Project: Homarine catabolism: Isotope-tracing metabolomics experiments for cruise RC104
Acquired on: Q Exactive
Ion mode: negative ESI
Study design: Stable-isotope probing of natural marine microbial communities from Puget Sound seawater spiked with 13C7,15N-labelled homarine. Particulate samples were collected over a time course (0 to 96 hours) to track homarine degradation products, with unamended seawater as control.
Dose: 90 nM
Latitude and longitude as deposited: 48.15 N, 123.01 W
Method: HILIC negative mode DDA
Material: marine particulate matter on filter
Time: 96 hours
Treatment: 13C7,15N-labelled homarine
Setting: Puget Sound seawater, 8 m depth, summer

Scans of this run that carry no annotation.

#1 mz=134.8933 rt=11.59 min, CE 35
strong (>30%): 134.8934
weak (<5%): 75.0075 99.9245

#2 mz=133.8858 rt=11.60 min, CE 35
strong (>30%): 133.8859
weak (<5%): 74.9926 75.9933 91.0285 92.9452 99.9245 107.0239 107.0350 116.1353 122.8740

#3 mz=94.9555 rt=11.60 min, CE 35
strong (>30%): 76.9688
weak (<5%): 94.9558

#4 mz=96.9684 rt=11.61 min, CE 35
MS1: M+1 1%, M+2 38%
strong (>30%): 50.0913 51.8788 65.0051 70.6202 73.7405 73.8411 77.1090 77.1194 83.9055 88.4969

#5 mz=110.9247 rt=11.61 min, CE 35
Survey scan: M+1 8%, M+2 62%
strong (>30%): 110.9248
weak (<5%): 59.5010 73.5403

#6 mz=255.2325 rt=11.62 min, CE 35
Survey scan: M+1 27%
strong (>30%): 255.2326
weak (<5%): 78.9576 138.9195 144.8686 154.9145 180.9303 182.0586 198.9531 201.9584 210.9415 218.9846 219.8448 220.8594 220.8706

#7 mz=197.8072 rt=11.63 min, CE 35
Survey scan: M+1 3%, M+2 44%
strong (>30%): 160.8412 162.8382 197.8073

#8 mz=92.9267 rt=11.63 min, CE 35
strong (>30%): 92.9267
medium (5-30%): 65.0133 73.0102
weak (<5%): 53.9708 76.9863

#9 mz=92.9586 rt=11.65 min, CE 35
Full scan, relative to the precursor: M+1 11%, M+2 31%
strong (>30%): 92.9586
medium (5-30%): 65.0135 73.0102 90.9701
weak (<5%): 65.0179 65.0385 74.9894 76.0538

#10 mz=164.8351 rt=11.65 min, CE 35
strong (>30%): 121.0283 164.8352
medium (5-30%): 75.0075 90.9701
weak (<5%): 149.0087 153.9711

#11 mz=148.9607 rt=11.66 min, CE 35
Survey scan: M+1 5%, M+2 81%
strong (>30%): 74.9925 148.9608
weak (<5%): 75.9934 90.9700

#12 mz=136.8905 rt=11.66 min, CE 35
strong (>30%): 136.8906
weak (<5%): 59.9331 75.8944 93.0332 94.9795 99.9245 125.1504

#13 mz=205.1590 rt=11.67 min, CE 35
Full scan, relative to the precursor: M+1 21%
strong (>30%): 205.1592
weak (<5%): 55.9082 72.8909 77.9772 112.1195 119.0033 127.1622 173.0587 183.1981 187.9778 189.1285

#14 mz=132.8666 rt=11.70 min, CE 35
strong (>30%): 132.8667
medium (5-30%): 74.9925
weak (<5%): 65.0133 91.0288 93.0001 106.0398

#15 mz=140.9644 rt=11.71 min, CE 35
strong (>30%): 74.9925
medium (5-30%): 63.9612

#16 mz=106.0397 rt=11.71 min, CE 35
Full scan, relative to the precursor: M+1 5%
strong (>30%): 106.0398
medium (5-30%): 59.9953 64.0180 65.0133
weak (<5%): 54.9941 66.0680 104.1361

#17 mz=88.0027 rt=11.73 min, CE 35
strong (>30%): 88.0027
medium (5-30%): 72.8859 76.0165

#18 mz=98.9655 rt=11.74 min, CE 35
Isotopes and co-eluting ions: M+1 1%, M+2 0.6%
strong (>30%): 57.0876 73.8755

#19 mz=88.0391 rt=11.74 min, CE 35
strong (>30%): 88.0391
weak (<5%): 54.9838 69.8853

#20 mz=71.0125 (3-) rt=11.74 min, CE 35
strong (>30%): 71.0126
weak (<5%): 61.3796 62.2117 63.2977 63.8398 66.5582 95.9279 102.8354 104.3013 111.1644 116.7616 125.0547 136.4429 155.8093

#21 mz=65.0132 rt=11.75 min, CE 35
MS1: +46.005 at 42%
strong (>30%): 65.0133
weak (<5%): 64.0054 64.9690 64.9884

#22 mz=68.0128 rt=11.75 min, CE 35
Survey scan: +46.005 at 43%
strong (>30%): 50.0024 68.0129
weak (<5%): 65.9973

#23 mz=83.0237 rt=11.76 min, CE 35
strong (>30%): 83.0238
medium (5-30%): 66.9580
weak (<5%): 81.0333

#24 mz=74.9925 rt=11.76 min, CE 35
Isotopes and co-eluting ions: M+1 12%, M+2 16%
strong (>30%): 74.9925

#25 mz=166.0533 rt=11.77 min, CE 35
strong (>30%): 79.9561 166.0534
medium (5-30%): 122.0317
weak (<5%): 72.9316 74.9925 80.9639 90.0086 92.9586 121.0283 150.0083

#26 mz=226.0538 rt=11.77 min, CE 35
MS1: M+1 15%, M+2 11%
strong (>30%): 57.0333 156.0114 226.0538
medium (5-30%): 92.0493 126.0035 141.0004
weak (<5%): 93.0333 125.0160 169.0154

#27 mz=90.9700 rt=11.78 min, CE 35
strong (>30%): 90.9701
medium (5-30%): 74.9895
weak (<5%): 50.0023 59.0125

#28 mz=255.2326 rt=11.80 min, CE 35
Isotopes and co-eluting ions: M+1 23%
strong (>30%): 255.2327
weak (<5%): 74.9925 207.9481 218.9090 219.8447 228.9325 228.9439 229.9438 241.9226 241.9347 250.9391

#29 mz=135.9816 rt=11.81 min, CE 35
strong (>30%): 135.9816
medium (5-30%): 61.9871 65.0133 67.0290 76.9900 96.0315 99.9243 109.0397 118.0398

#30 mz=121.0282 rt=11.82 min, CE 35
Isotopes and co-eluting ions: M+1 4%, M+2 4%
strong (>30%): 121.0283
medium (5-30%): 51.9701 61.9871 62.0280 62.9752 65.9973 92.9586 93.0333 94.9918 115.0589

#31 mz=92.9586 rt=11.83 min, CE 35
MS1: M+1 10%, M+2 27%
strong (>30%): 92.9586
medium (5-30%): 65.0133 65.9972 73.0102 74.9896 90.9700
weak (<5%): 66.0166 75.9614 85.0284

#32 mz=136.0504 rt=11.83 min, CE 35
strong (>30%): 61.9872 109.0396 118.0400 136.0506
medium (5-30%): 63.9612 93.0333 104.9280

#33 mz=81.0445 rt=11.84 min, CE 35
strong (>30%): 81.0445
medium (5-30%): 64.0180 65.0133

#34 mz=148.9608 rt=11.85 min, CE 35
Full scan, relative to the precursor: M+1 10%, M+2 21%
strong (>30%): 74.9925 148.9608
weak (<5%): 90.9322

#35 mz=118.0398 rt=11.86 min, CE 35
strong (>30%): 64.0181 74.0316 77.0133 100.9247 118.0398
medium (5-30%): 65.0133 65.9972 74.0234 82.0512

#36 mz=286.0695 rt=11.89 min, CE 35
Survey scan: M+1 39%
strong (>30%): 78.9577 140.0107 214.0480 286.0695
medium (5-30%): 152.9947 171.0055 212.0746
weak (<5%): 73.0418 96.9680 166.0542 185.9912 233.9294 246.9188 259.9102

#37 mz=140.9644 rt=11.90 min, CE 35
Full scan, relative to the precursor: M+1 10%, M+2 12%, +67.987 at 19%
strong (>30%): 74.9925
medium (5-30%): 63.9612

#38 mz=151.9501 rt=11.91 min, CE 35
strong (>30%): 151.9503
medium (5-30%): 60.9812 67.0289 74.9925 77.9482 80.9639 81.0445 110.0349 122.0360 134.9596

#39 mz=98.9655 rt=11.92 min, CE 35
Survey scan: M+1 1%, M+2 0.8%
strong (>30%): 70.9004

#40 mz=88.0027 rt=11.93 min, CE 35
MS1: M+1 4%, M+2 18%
strong (>30%): 88.0027
medium (5-30%): 50.2208 50.3133 59.1413 69.6901 69.7103 72.6944 72.7494 73.0915 80.5014

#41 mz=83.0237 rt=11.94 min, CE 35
strong (>30%): 83.0238
medium (5-30%): 66.9580 81.0333
weak (<5%): 65.0133

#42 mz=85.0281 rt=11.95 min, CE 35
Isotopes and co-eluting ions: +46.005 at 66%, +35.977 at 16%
strong (>30%): 85.0282
medium (5-30%): 64.0872 68.9550 68.9894 69.9016 72.9526 72.9742 73.9072

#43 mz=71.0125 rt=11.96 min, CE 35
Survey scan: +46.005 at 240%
strong (>30%): 71.0126
weak (<5%): 50.9446 51.0666 61.9662 64.2508

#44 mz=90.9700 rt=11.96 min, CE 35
strong (>30%): 90.9701
medium (5-30%): 74.9895
weak (<5%): 50.0024 59.0126 59.9661 64.9692 74.9062 79.0906

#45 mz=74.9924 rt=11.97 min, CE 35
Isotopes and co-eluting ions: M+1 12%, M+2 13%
strong (>30%): 74.9925

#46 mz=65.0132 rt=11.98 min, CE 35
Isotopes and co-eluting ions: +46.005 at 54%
strong (>30%): 65.0133
weak (<5%): 64.0054 64.9690

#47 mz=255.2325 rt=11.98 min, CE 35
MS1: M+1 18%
strong (>30%): 255.2327
weak (<5%): 74.9925 215.9436 216.8837 219.8449 228.9326 241.9230 242.9210

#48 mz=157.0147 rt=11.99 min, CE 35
strong (>30%): 90.9701 93.0526 157.0150
medium (5-30%): 74.9925 79.9799 92.0492 130.0399 133.9840
weak (<5%): 65.0132 78.9721 115.0290 132.9834 134.9808

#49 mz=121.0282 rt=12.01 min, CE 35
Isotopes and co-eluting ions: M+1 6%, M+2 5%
strong (>30%): 121.0283
medium (5-30%): 61.9871 65.9973 72.9380 76.0130 93.0333 94.0286 94.9918
weak (<5%): 53.0305 66.9813

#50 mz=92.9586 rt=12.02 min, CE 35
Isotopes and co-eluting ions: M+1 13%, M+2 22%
strong (>30%): 92.9587
medium (5-30%): 65.0133 65.0385 65.9973 73.0102 73.0709 74.9895 90.9701
weak (<5%): 89.9024

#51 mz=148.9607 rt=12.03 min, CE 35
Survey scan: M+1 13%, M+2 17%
strong (>30%): 74.9925 148.9608
weak (<5%): 75.9933

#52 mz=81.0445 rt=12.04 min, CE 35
strong (>30%): 81.0445
medium (5-30%): 65.0133
weak (<5%): 64.0180

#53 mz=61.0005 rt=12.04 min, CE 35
strong (>30%): 60.9918

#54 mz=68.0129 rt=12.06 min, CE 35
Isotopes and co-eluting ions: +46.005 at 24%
strong (>30%): 50.0024 68.0129
weak (<5%): 54.5554 54.5588 63.3804 63.9750

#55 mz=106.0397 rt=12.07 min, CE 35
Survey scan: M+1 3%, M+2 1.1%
strong (>30%): 106.0398
medium (5-30%): 64.0180 65.0132
weak (<5%): 59.9953 79.0290

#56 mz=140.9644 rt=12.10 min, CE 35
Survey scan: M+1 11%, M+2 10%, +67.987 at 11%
strong (>30%): 74.9925
medium (5-30%): 63.9611
weak (<5%): 114.0084

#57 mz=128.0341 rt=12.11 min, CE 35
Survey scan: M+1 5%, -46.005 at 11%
strong (>30%): 128.0342
weak (<5%): 79.9561 82.0285 84.0443

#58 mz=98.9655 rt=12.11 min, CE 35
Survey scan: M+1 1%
strong (>30%): 60.9919 73.0154 73.0189 80.8772 88.1118

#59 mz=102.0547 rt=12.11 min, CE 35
strong (>30%): 102.0547
weak (<5%): 73.0283 84.0441 100.1325

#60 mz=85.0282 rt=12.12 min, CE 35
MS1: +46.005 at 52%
strong (>30%): 68.9550 85.0282
medium (5-30%): 52.9671 57.0335 69.9687

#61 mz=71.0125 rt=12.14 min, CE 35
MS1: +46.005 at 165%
strong (>30%): 71.0126
medium (5-30%): 62.0950
weak (<5%): 53.1412 54.5058 54.7993 56.8383 59.5984 64.6489 66.0496 67.3453 67.3604

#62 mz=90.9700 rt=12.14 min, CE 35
strong (>30%): 90.9700
medium (5-30%): 74.9894
weak (<5%): 50.0023 59.0126 59.9660 60.0400 70.0069 76.9745 80.0702 82.1144

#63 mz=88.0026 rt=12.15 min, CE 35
strong (>30%): 88.0027
medium (5-30%): 50.6485 51.8350 56.3594 59.1732 61.8281 69.1772 69.6626 69.7365 72.7241 83.3602 84.3427

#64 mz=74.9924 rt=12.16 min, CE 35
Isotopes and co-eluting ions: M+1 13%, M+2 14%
strong (>30%): 74.9925

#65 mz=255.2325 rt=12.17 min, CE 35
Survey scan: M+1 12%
strong (>30%): 255.2326
weak (<5%): 78.9578 120.9533 167.0338 178.9590 179.9603 192.9749 193.9760

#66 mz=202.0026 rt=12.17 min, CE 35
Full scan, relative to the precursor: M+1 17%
strong (>30%): 174.0076 202.0027
medium (5-30%): 90.9700 132.9806 155.9968 183.9920
weak (<5%): 99.9704 118.9651 153.9812 158.9967 169.9762 171.9918 176.0230 199.9872

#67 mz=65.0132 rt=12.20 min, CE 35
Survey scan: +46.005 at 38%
strong (>30%): 65.0133
weak (<5%): 54.8975

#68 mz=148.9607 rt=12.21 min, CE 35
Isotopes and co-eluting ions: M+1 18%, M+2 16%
strong (>30%): 74.9925 148.9608
weak (<5%): 75.9932 104.0615 105.0650 106.0398 131.0441

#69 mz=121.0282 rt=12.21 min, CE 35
strong (>30%): 121.0283
medium (5-30%): 65.9973 91.0290 93.0333 94.9919 103.9706
weak (<5%): 56.9957 97.1111

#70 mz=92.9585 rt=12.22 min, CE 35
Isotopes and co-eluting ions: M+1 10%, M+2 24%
strong (>30%): 65.0132 73.0102 92.9586
medium (5-30%): 65.0384 65.9972 69.0220 74.0432 74.9895 90.9701

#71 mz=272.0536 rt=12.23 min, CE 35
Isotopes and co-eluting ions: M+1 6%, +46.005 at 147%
strong (>30%): 78.9577 171.0055 272.0539
medium (5-30%): 96.9683 152.9948 154.0264 214.2506
weak (<5%): 138.9195 214.0482 228.0636

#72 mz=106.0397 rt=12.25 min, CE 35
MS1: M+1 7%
strong (>30%): 106.0398
medium (5-30%): 64.0180 65.0132
weak (<5%): 59.9952 79.0289

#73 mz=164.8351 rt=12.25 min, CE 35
strong (>30%): 121.0283
medium (5-30%): 90.9700
weak (<5%): 149.0084

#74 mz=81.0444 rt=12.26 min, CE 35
strong (>30%): 81.0445
medium (5-30%): 65.0133 78.9577
weak (<5%): 64.0180

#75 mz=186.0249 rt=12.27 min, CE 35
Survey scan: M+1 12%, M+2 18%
strong (>30%): 168.0143 186.0249
medium (5-30%): 140.0192 158.0299 160.0455
weak (<5%): 73.0282 74.9925 117.0032 121.0508 129.9984 131.0188

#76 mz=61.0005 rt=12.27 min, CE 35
strong (>30%): 60.9918

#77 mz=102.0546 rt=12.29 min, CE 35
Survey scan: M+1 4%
strong (>30%): 102.0547
weak (<5%): 64.9547 73.0282 74.9925 76.9450 76.9939 79.9209

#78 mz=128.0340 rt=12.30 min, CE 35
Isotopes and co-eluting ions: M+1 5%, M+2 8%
strong (>30%): 128.0341
weak (<5%): 73.0914 79.9560 82.0285 84.0441

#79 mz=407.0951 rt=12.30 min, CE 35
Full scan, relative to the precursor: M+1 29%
strong (>30%): 78.9577 152.9948 407.0956
medium (5-30%): 96.9682 171.0054
weak (<5%): 223.0005 302.0259 315.0486 333.0601

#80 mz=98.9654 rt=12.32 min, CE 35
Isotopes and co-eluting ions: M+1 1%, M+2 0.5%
strong (>30%): 55.0167 65.0704 91.0635

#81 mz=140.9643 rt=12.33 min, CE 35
strong (>30%): 74.9925
medium (5-30%): 63.9612
weak (<5%): 75.9933 114.0085

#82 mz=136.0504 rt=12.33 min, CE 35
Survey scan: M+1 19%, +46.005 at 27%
strong (>30%): 61.9871 63.9612 78.9577 95.0237 109.0394 118.0397 136.0503
medium (5-30%): 62.0054 62.0178 65.0133 93.0333 96.0316

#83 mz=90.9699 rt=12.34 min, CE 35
strong (>30%): 90.9701
medium (5-30%): 74.9895
weak (<5%): 50.0024

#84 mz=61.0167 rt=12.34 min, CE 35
strong (>30%): 60.9918

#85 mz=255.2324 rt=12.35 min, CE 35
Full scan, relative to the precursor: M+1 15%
strong (>30%): 255.2326
weak (<5%): 224.2193

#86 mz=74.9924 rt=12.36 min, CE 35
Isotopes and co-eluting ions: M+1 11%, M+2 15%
strong (>30%): 74.9925

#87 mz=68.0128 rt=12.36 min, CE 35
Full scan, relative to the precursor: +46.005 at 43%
strong (>30%): 50.0024 68.0129
weak (<5%): 55.7646 62.2418 65.8500 65.9974

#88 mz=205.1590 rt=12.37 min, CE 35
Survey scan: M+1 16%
strong (>30%): 205.1592
weak (<5%): 78.9177 122.9747 174.9875 180.0090 186.9823 187.9777 189.1280

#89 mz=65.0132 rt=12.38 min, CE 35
strong (>30%): 65.0132
weak (<5%): 63.9613 64.0054 64.9689

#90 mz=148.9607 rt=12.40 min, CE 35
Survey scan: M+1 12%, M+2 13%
strong (>30%): 74.9925 148.9608
weak (<5%): 105.0649 106.0397

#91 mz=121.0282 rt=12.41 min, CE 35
strong (>30%): 93.0333 121.0283
medium (5-30%): 56.8990 61.9872 65.9973 94.9918
